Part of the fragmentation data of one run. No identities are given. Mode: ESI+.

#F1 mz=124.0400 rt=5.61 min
78.035: 5% / 124.041: 100%

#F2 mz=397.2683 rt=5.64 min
81.074: 13% / 140.123: 9% / 145.104: 8% / 147.121: 28% / 149.876: 9% / 158.113: 11% / 175.147: 13% / 205.157: 9% /
215.106: 8% / 236.131: 11% / 237.165: 12% / 239.152: 10% / 239.173: 11% / 241.164: 9% / 257.211: 100% / 258.210: 10% /
260.228: 9% / 277.208: 10% / 279.140: 13% / 279.233: 10% / 280.231: 11% / 281.255: 11% / 303.231: 14% / 303.810: 9% /
319.231: 8% / 345.251: 11% / 347.265: 10% / 357.279: 25% / 361.202: 20% / 362.214: 9% / 363.206: 12% / 377.238: 15% /
378.203: 11% / 395.188: 9% / 395.238: 15% / 397.267: 61%

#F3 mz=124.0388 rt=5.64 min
78.035: 8% / 82.979: 8% / 113.966: 4% / 124.041: 100%

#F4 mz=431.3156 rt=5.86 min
81.070: 9% / 131.087: 16% / 133.094: 12% / 137.052: 9% / 145.103: 9% / 159.115: 15% / 165.122: 9% / 173.127: 17% /
203.977: 10% / 207.139: 13% / 216.151: 13% / 225.133: 9% / 246.144: 10% / 255.209: 11% / 256.220: 15% / 266.139: 11% /
293.171: 9% / 319.221: 9% / 323.255: 11% / 333.211: 11% / 341.252: 9% / 347.257: 11% / 350.281: 9% / 351.223: 9% /
356.894: 9% / 357.236: 8% / 367.315: 9% / 378.273: 9% / 395.303: 9% / 397.257: 17% / 413.303: 100% / 414.309: 25% /
415.320: 65% / 429.201: 11% / 429.295: 13% / 431.313: 68%

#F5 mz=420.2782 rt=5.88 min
81.072: 14% / 85.103: 16% / 109.103: 26% / 121.099: 22% / 135.116: 19% / 147.112: 29% / 151.111: 15% / 151.144: 19% /
155.106: 15% / 165.128: 29% / 170.106: 13% / 189.162: 14% / 207.167: 13% / 221.154: 19% / 241.167: 15% / 245.218: 15% /
255.158: 14% / 263.240: 20% / 270.160: 16% / 279.248: 14% / 287.129: 13% / 301.216: 16% / 303.244: 14% / 313.224: 15% /
314.231: 13% / 323.251: 41% / 327.254: 15% / 339.246: 14% / 365.267: 15% / 367.212: 16% / 400.314: 14% / 402.268: 37% /
403.257: 17% / 405.253: 21% / 418.257: 16% / 420.273: 100%

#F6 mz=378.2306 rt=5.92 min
79.053: 6% / 81.071: 19% / 87.043: 9% / 95.087: 11% / 105.075: 6% / 107.083: 5% / 117.086: 5% / 119.087: 5% /
123.121: 11% / 130.080: 10% / 137.096: 9% / 147.116: 7% / 149.136: 8% / 163.072: 6% / 165.165: 5% / 175.153: 7% /
176.148: 6% / 181.121: 8% / 194.917: 5% / 195.135: 6% / 209.175: 5% / 225.173: 5% / 247.185: 5% / 261.225: 7% /
279.229: 100% / 280.237: 22% / 322.262: 7% / 335.202: 8% / 337.212: 8% / 337.830: 6% / 351.184: 6% / 358.284: 26% /
359.284: 18% / 361.204: 7% / 376.212: 5% / 376.302: 6%

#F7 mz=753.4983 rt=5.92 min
135.120: 8% / 137.130: 5% / 161.132: 7% / 167.101: 3% / 175.153: 3% / 184.074: 3% / 221.151: 4% / 279.232: 55% /
280.239: 15% / 301.216: 4% / 339.258: 4% / 357.278: 100% / 358.283: 19% / 390.278: 3% / 424.186: 4% / 753.500: 4%

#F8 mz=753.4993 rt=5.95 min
81.069: 7% / 135.118: 5% / 147.124: 4% / 159.117: 3% / 161.131: 9% / 175.148: 4% / 177.129: 6% / 181.127: 5% /
201.170: 4% / 221.140: 3% / 241.156: 3% / 243.210: 3% / 257.220: 4% / 263.189: 3% / 279.231: 38% / 292.238: 5% /
302.216: 5% / 307.195: 3% / 321.244: 5% / 339.264: 3% / 355.264: 9% / 357.277: 100% / 358.279: 21% / 375.292: 7% /
425.259: 3% / 557.365: 4% / 617.354: 5% / 714.481: 4% / 748.095: 4% / 751.481: 3%

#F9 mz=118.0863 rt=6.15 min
101.059: 10% / 118.086: 100%

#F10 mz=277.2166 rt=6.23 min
91.054: 37% / 93.071: 88% / 95.088: 69% / 109.101: 35% / 123.108: 36% / 129.073: 36% / 144.061: 33% / 149.133: 40% /
152.114: 60% / 160.060: 37% / 169.059: 45% / 171.117: 53% / 173.131: 41% / 178.094: 40% / 199.084: 33% / 207.068: 44% /
207.129: 37% / 215.075: 40% / 216.126: 40% / 224.892: 40% / 225.136: 100% / 226.081: 48% / 228.042: 47% / 228.087: 37% /
235.136: 40% / 237.140: 48% / 241.077: 37% / 243.208: 39% / 247.127: 47% / 248.146: 44% / 249.125: 88% / 253.105: 53% /
254.141: 53% / 258.173: 51% / 267.130: 43% / 268.132: 47%

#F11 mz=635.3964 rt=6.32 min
133.104: 6% / 140.060: 8% / 161.135: 8% / 175.150: 7% / 221.128: 6% / 223.137: 7% / 240.098: 6% / 247.170: 10% /
263.163: 6% / 277.215: 6% / 291.199: 7% / 307.116: 6% / 311.221: 7% / 323.170: 6% / 351.229: 6% / 373.265: 10% /
391.281: 8% / 435.201: 6% / 460.317: 11% / 468.859: 6% / 501.305: 7% / 508.298: 5% / 509.872: 6% / 554.302: 6% /
558.414: 7% / 563.370: 32% / 564.384: 9% / 591.168: 6% / 618.362: 6% / 619.446: 12% / 627.375: 5% / 632.348: 12% /
632.426: 11% / 633.371: 9% / 633.434: 6% / 635.391: 100%

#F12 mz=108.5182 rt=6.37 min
77.994: 5% / 87.003: 5% / 98.513: 100%

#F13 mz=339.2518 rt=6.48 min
125.095: 7% / 133.090: 8% / 140.142: 6% / 147.113: 7% / 173.134: 6% / 184.004: 5% / 200.095: 8% / 214.147: 6% /
240.148: 6% / 255.121: 6% / 271.150: 9% / 275.200: 9% / 277.204: 5% / 277.265: 6% / 278.063: 7% / 288.151: 7% /
293.130: 11% / 293.214: 9% / 294.204: 11% / 296.280: 9% / 297.129: 6% / 302.180: 7% / 303.197: 7% / 311.169: 6% /
314.178: 10% / 319.121: 7% / 319.225: 6% / 320.678: 7% / 323.256: 7% / 326.193: 6% / 327.187: 7% / 328.181: 8% /
331.154: 7% / 337.086: 6% / 337.171: 7% / 337.238: 100%

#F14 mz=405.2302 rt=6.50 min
81.072: 9% / 91.057: 7% / 109.102: 9% / 111.078: 9% / 117.067: 8% / 119.088: 8% / 123.112: 10% / 125.058: 10% /
133.105: 13% / 135.116: 21% / 137.137: 8% / 139.114: 12% / 147.118: 11% / 151.113: 8% / 163.112: 7% / 165.132: 9% /
192.180: 7% / 193.123: 7% / 195.135: 14% / 227.175: 8% / 245.085: 9% / 249.223: 20% / 277.215: 54% / 278.219: 9% /
295.229: 12% / 323.259: 8% / 349.307: 7% / 355.273: 8% / 359.191: 100% / 360.188: 13% / 361.183: 15% / 368.309: 9% /
373.281: 16% / 377.196: 45% / 378.201: 13% / 389.276: 8%

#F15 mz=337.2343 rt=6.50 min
87.045: 5% / 101.068: 5% / 135.083: 11% / 135.118: 5% / 147.120: 13% / 163.069: 5% / 185.063: 7% / 188.077: 6% /
193.153: 6% / 205.068: 5% / 206.192: 6% / 211.136: 8% / 215.183: 10% / 217.199: 5% / 227.060: 5% / 239.168: 5% /
242.074: 6% / 257.153: 5% / 263.205: 5% / 265.202: 5% / 272.093: 6% / 277.147: 5% / 285.095: 5% / 302.091: 5% /
302.225: 5% / 304.193: 5% / 307.080: 6% / 317.195: 9% / 318.247: 5% / 319.238: 8% / 321.229: 7% / 321.258: 8% /
325.181: 6% / 328.270: 6% / 335.212: 12% / 337.238: 100%

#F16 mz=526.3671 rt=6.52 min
114.065: 3% / 119.088: 4% / 135.118: 4% / 142.027: 100% / 149.130: 4% / 175.147: 3% / 367.332: 11% / 368.345: 3% /
385.346: 15% / 386.350: 4% / 443.171: 4% / 461.187: 13% / 462.188: 3% / 479.198: 3%

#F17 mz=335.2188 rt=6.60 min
99.083: 2% / 123.042: 2% / 125.097: 3% / 132.044: 3% / 137.129: 6% / 162.100: 2% / 163.142: 2% / 193.141: 2% /
194.124: 5% / 200.121: 2% / 201.047: 2% / 208.074: 2% / 209.079: 2% / 230.086: 2% / 237.162: 2% / 259.156: 3% /
261.716: 3% / 271.318: 2% / 277.218: 4% / 289.091: 2% / 289.177: 4% / 291.222: 2% / 292.877: 2% / 297.170: 2% /
301.216: 3% / 315.199: 2% / 315.686: 3% / 317.136: 2% / 317.216: 3% / 317.752: 2% / 320.188: 2% / 326.680: 3% /
333.152: 3% / 333.202: 19% / 333.262: 2% / 335.218: 100%

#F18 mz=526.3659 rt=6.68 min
133.104: 6% / 135.084: 5% / 135.117: 7% / 137.058: 7% / 139.110: 5% / 142.027: 100% / 147.116: 5% / 161.135: 5% /
163.146: 10% / 170.061: 4% / 179.105: 6% / 185.071: 4% / 199.137: 5% / 203.189: 4% / 221.156: 5% / 223.136: 4% /
255.207: 7% / 277.224: 5% / 297.243: 4% / 308.240: 6% / 335.190: 4% / 367.338: 25% / 385.350: 6% / 386.357: 4% /
387.364: 4% / 391.251: 6% / 391.294: 7% / 461.181: 4% / 487.343: 7% / 505.350: 11% / 506.352: 4% / 509.978: 5% /
511.786: 4% / 523.341: 6% / 524.347: 4% / 524.382: 5%

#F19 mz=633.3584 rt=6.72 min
81.069: 5% / 85.030: 4% / 107.084: 4% / 120.069: 4% / 123.114: 5% / 157.056: 3% / 164.034: 4% / 171.102: 4% /
172.118: 3% / 178.131: 3% / 207.077: 3% / 209.062: 3% / 238.126: 3% / 275.203: 3% / 279.224: 3% / 282.275: 5% /
293.207: 6% / 300.184: 3% / 308.097: 3% / 318.301: 33% / 319.300: 9% / 335.220: 3% / 406.685: 4% / 411.248: 3% /
414.216: 3% / 416.221: 3% / 450.328: 3% / 504.320: 6% / 517.298: 3% / 602.620: 3% / 630.329: 4% / 630.379: 4% /
630.853: 4% / 631.360: 5% / 631.422: 5% / 633.358: 100%

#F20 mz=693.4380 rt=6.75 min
129.104: 3% / 131.070: 4% / 173.135: 3% / 243.187: 3% / 277.215: 3% / 311.181: 4% / 321.215: 3% / 335.224: 5% /
337.230: 9% / 363.242: 4% / 376.237: 3% / 379.186: 4% / 379.222: 4% / 381.211: 3% / 381.263: 5% / 383.218: 4% /
383.275: 41% / 384.278: 4% / 437.368: 3% / 538.775: 3% / 555.810: 3% / 592.338: 5% / 594.456: 3% / 595.633: 3% /
597.053: 3% / 621.419: 26% / 622.370: 3% / 622.416: 11% / 655.421: 3% / 673.372: 3% / 689.442: 3% / 690.412: 5% /
691.380: 4% / 691.417: 3% / 691.466: 4% / 693.439: 100%

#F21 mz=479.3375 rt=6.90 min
93.073: 17% / 137.130: 15% / 150.134: 14% / 151.150: 14% / 160.102: 13% / 161.130: 22% / 165.091: 30% / 197.151: 14% /
201.129: 13% / 205.079: 13% / 231.175: 20% / 238.249: 13% / 249.173: 14% / 266.249: 14% / 279.222: 14% / 305.207: 18% /
309.093: 15% / 327.199: 14% / 327.225: 17% / 331.228: 24% / 331.260: 26% / 332.277: 13% / 335.267: 28% / 339.283: 18% /
340.293: 25% / 353.244: 16% / 377.283: 14% / 402.289: 14% / 443.317: 31% / 449.235: 17% / 458.332: 15% / 461.325: 54% /
476.277: 32% / 477.281: 40% / 477.323: 27% / 479.334: 100%

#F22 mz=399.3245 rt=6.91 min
83.086: 15% / 97.105: 9% / 115.029: 13% / 119.076: 9% / 133.066: 22% / 133.104: 18% / 160.110: 12% / 161.133: 25% /
163.152: 21% / 169.104: 13% / 175.151: 13% / 186.143: 11% / 189.163: 18% / 203.180: 15% / 209.153: 10% / 215.180: 20% /
226.975: 10% / 227.180: 12% / 229.197: 16% / 237.181: 22% / 243.209: 11% / 254.197: 9% / 257.224: 15% / 263.204: 18% /
277.215: 9% / 296.298: 11% / 317.253: 26% / 318.250: 15% / 341.147: 10% / 357.277: 20% / 359.178: 9% / 379.283: 9% /
397.256: 12% / 397.319: 15% / 397.361: 9% / 399.323: 100%

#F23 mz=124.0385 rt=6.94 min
80.051: 10% / 114.023: 4% / 119.004: 7% / 124.040: 100%

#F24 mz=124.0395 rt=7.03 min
115.962: 5% / 124.039: 100%

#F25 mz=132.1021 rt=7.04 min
86.097: 100% / 86.977: 7% / 100.009: 8% / 106.064: 11% / 113.944: 6% / 127.957: 11% / 132.104: 71%

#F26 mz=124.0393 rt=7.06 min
80.050: 6% / 124.040: 100%

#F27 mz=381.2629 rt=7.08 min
81.072: 5% / 97.103: 4% / 99.048: 4% / 109.101: 4% / 127.021: 5% / 135.115: 6% / 149.138: 5% / 163.152: 6% /
168.807: 5% / 171.119: 5% / 186.126: 5% / 195.055: 4% / 200.117: 5% / 205.139: 4% / 208.077: 4% / 227.063: 4% /
247.116: 7% / 263.081: 6% / 265.125: 4% / 285.140: 5% / 295.242: 4% / 310.220: 4% / 319.171: 5% / 329.119: 4% /
332.184: 5% / 333.702: 5% / 343.187: 5% / 344.226: 4% / 351.145: 5% / 359.685: 6% / 363.204: 4% / 363.250: 9% /
368.881: 5% / 379.240: 5% / 379.272: 4% / 381.259: 100%

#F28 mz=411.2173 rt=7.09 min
84.082: 13% / 119.084: 9% / 121.064: 4% / 163.149: 4% / 189.121: 4% / 311.187: 3% / 329.187: 4% / 329.244: 100% /
330.247: 9% / 331.251: 6% / 347.254: 46% / 348.260: 7% / 357.285: 3% / 391.220: 4% / 391.281: 3% / 397.312: 4% /
409.220: 4% / 409.285: 5% / 409.338: 10% / 409.717: 4%

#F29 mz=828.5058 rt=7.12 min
299.256: 35% / 300.264: 5% / 307.262: 4% / 347.256: 4% / 379.218: 6% / 381.240: 3% / 406.255: 3% / 422.261: 5% /
440.215: 4% / 440.277: 100% / 441.280: 16% / 442.277: 4% / 826.493: 3%

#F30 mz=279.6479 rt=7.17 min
81.068: 32% / 93.073: 27% / 95.091: 44% / 96.083: 28% / 104.113: 23% / 112.992: 21% / 118.920: 27% / 118.994: 24% /
122.911: 19% / 136.930: 75% / 157.017: 19% / 170.912: 24% / 175.151: 20% / 180.951: 21% / 184.074: 89% / 185.053: 39% /
191.033: 21% / 198.966: 52% / 217.087: 20% / 220.064: 21% / 228.981: 24% / 230.997: 29% / 240.095: 100% / 241.100: 30% /
242.124: 24% / 244.136: 23% / 271.152: 23% / 272.836: 29%

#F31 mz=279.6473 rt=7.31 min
79.058: 29% / 81.040: 28% / 81.072: 25% / 86.097: 25% / 95.085: 31% / 104.106: 91% / 105.111: 24% / 112.990: 55% /
113.997: 25% / 125.001: 26% / 128.060: 23% / 136.931: 44% / 154.938: 30% / 167.049: 27% / 180.958: 45% / 184.072: 100% /
192.956: 61% / 198.960: 27% / 199.977: 26% / 240.030: 28% / 240.103: 30% / 243.120: 49% / 262.322: 34% / 271.137: 27% /
271.982: 42%

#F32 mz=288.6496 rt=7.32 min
87.097: 49% / 110.108: 62% / 112.991: 43% / 113.063: 37% / 124.999: 32% / 147.115: 37% / 150.042: 43% / 159.003: 35% /
165.093: 30% / 171.038: 39% / 172.950: 37% / 183.033: 34% / 184.076: 41% / 191.061: 30% / 197.066: 59% / 198.962: 58% /
223.120: 34% / 238.078: 33% / 238.956: 34% / 240.101: 100% / 241.105: 48% / 245.227: 32% / 256.083: 41% / 256.115: 48% /
259.007: 47% / 259.120: 43% / 261.158: 43% / 278.132: 33% / 279.144: 32% / 280.129: 37%

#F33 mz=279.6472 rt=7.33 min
79.055: 27% / 81.069: 42% / 93.072: 35% / 104.108: 60% / 137.101: 27% / 145.102: 36% / 151.147: 27% / 160.119: 30% /
175.114: 28% / 179.140: 31% / 184.074: 100% / 189.164: 31% / 213.924: 29% / 219.143: 36% / 219.218: 27% / 226.106: 35% /
237.135: 28% / 240.107: 27% / 246.886: 33% / 248.137: 31% / 259.149: 27% / 260.153: 35% / 261.116: 44% / 261.230: 40% /
268.155: 27% / 277.739: 74%

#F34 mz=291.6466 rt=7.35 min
81.069: 34% / 85.061: 28% / 91.054: 58% / 104.107: 100% / 118.921: 31% / 123.082: 33% / 136.932: 41% / 141.031: 32% /
141.093: 34% / 151.107: 27% / 153.120: 28% / 165.093: 33% / 180.960: 46% / 184.035: 34% / 184.068: 94% / 211.065: 29% /
216.975: 38% / 223.962: 31% / 226.144: 29% / 235.109: 39% / 237.225: 31% / 250.125: 35% / 253.107: 30% / 258.043: 27% /
265.069: 30% / 272.998: 27% / 274.198: 48% / 275.198: 42% / 283.176: 31%

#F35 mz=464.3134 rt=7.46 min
95.088: 3% / 198.051: 4% / 247.242: 5% / 290.282: 27% / 291.288: 6% / 308.294: 11% / 444.291: 5% / 461.325: 5% /
462.297: 100% / 464.313: 14%

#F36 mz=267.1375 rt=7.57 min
85.099: 15% / 86.096: 16% / 104.106: 53% / 112.990: 14% / 118.922: 49% / 136.932: 85% / 149.014: 17% / 154.939: 38% /
163.956: 16% / 172.950: 22% / 174.064: 16% / 177.961: 15% / 180.959: 34% / 184.075: 100% / 190.963: 25% / 210.971: 22% /
214.129: 24% / 216.961: 15% / 228.981: 32% / 240.130: 19% / 246.144: 19% / 256.113: 25% / 265.130: 18%

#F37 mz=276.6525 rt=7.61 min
79.056: 100% / 85.069: 36% / 93.072: 41% / 95.084: 100% / 97.101: 50% / 104.107: 47% / 112.990: 69% / 135.116: 50% /
135.137: 38% / 137.093: 43% / 141.993: 45% / 146.107: 45% / 149.007: 45% / 152.987: 48% / 184.072: 76% / 185.080: 40% /
191.141: 38% / 198.970: 40% / 209.157: 91% / 209.932: 40% / 214.941: 67% / 219.032: 60% / 220.132: 43% / 223.177: 52% /
225.004: 57% / 238.001: 83% / 256.001: 47% / 259.996: 41% / 263.306: 40% / 269.982: 50% / 270.969: 98% / 274.742: 50% /
275.135: 45%

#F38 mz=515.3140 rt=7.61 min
86.098: 10% / 104.108: 60% / 146.982: 9% / 184.074: 6% / 313.274: 15% / 459.249: 100% / 460.248: 17% / 478.331: 7% /
515.314: 95%

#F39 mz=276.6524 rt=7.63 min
81.070: 61% / 86.095: 34% / 93.068: 30% / 94.972: 40% / 95.086: 81% / 97.106: 37% / 104.105: 34% / 107.086: 50% /
109.107: 49% / 112.996: 37% / 123.116: 100% / 132.007: 31% / 137.132: 50% / 149.012: 30% / 154.946: 51% / 155.086: 39% /
158.049: 64% / 161.134: 34% / 162.943: 39% / 163.113: 30% / 191.024: 40% / 191.144: 30% / 198.063: 47% / 209.152: 43% /
233.128: 30% / 239.233: 30% / 240.037: 47% / 243.208: 30% / 256.011: 33% / 257.118: 36% / 263.840: 39% / 275.145: 30%

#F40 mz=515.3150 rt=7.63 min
86.097: 4% / 104.107: 61% / 146.982: 13% / 184.071: 7% / 313.275: 17% / 314.280: 5% / 339.280: 3% / 459.248: 100% /
460.252: 12% / 478.324: 5% / 479.345: 4% / 496.343: 5% / 515.313: 79%

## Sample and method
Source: Mus musculus
MS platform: maXis
Sample: method: reverse phase C18, ESI positive, maXis Impact HD; strain: C57Bl/6; antibiotics: none; extract: ethanol-water (9:1); material: feces; health: NASH, obesity, HCC; treatment: high-fat diet; genotype: wild type; time: 11 months
Data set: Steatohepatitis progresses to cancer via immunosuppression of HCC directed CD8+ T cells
